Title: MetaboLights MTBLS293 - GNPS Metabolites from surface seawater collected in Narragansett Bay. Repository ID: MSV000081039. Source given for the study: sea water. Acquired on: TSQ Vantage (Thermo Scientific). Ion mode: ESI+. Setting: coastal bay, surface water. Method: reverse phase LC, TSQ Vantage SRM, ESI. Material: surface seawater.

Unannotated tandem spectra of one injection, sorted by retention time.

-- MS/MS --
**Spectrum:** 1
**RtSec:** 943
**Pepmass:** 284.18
#Ion m/z	Intensity
108.19	222
123.33	357
125.99	387
135.04	478
137.12	410
149.01	452
165.40	677
166.99	296
174.01	333
178.00	375
179.12	1329
180.36	623
184.20	213
195.01	547
206.72	154
210.98	975
224.90	980
227.17	828
236.11	325
237.87	179
239.07	1429
242.91	765
247.11	292
248.47	774
266.18	1355
267.01	1335
280.84	1152
284.22	10000

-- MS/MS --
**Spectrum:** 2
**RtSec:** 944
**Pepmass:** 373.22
#Ion m/z	Intensity
179.00	410
255.31	906
259.95	434
273.35	484
309.92	368
313.19	7725
314.13	1147
323.22	789
327.42	630
328.13	312
341.25	858
355.19	1705
373.18	10000

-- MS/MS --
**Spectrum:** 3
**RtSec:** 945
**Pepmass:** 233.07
#Ion m/z	Intensity
154.90	1598
190.93	674
200.93	10000
215.13	462
216.07	532
233.08	3726

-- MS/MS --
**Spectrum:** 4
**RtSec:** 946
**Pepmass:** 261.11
#Ion m/z	Intensity
121.04	1169
137.02	665
179.02	8262
200.94	10000
219.03	434

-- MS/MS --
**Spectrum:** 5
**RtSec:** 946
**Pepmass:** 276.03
#Ion m/z	Intensity
205.73	408
214.95	800
230.01	407
233.91	523
234.81	10000
248.30	423
257.95	2078
258.54	729
259.10	557
276.24	1434

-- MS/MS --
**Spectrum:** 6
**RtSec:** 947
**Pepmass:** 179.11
#Ion m/z	Intensity
82.90	1057
90.88	972
95.03	444
107.11	409
109.04	553
118.98	1831
120.91	10000
133.08	1268
137.04	6514
160.96	1931
179.11	457

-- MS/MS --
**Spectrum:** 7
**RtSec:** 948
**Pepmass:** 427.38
#Ion m/z	Intensity
128.96	2317
269.03	10000
287.05	3411
301.04	680
381.88	405
391.15	948
409.01	541

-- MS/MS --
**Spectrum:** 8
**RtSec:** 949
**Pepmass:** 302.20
#Ion m/z	Intensity
161.89	563
195.19	685
231.26	765
240.28	5269
241.40	2213
255.28	583
256.35	519
258.14	604
281.66	1233
284.04	705
284.99	10000
302.37	4668

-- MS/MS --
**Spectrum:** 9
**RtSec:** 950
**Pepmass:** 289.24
#Ion m/z	Intensity
106.97	475
109.07	719
145.15	614
160.89	873
177.18	536
187.01	973
207.14	740
212.94	1279
215.05	1277
221.06	708
225.31	778
227.29	581
229.21	547
231.04	10000
233.15	1136
243.08	1058
247.08	5806
247.96	2483
253.12	432
268.57	1250
271.17	5752
272.17	1000
274.77	580
289.27	889

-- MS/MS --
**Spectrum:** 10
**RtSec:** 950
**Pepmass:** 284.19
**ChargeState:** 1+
#Ion m/z	Intensity
150.96	435
243.14	914
248.18	574
249.14	732
266.99	10000
275.65	451
284.31	3796

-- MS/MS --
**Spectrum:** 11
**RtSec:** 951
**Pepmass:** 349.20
#Ion m/z	Intensity
161.17	597
201.09	1039
211.05	677
235.32	424
257.12	1272
277.24	565
284.92	424
295.24	2563
296.16	672
303.17	612
313.22	4351
317.08	738
331.26	10000

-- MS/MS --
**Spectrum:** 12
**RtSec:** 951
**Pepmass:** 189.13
#Ion m/z	Intensity
133.00	535
142.98	739
144.98	3630
146.98	8013
147.94	2141
156.13	1431
156.93	2776
159.17	1304
161.10	883
165.87	424
167.99	415
171.09	10000
189.11	902
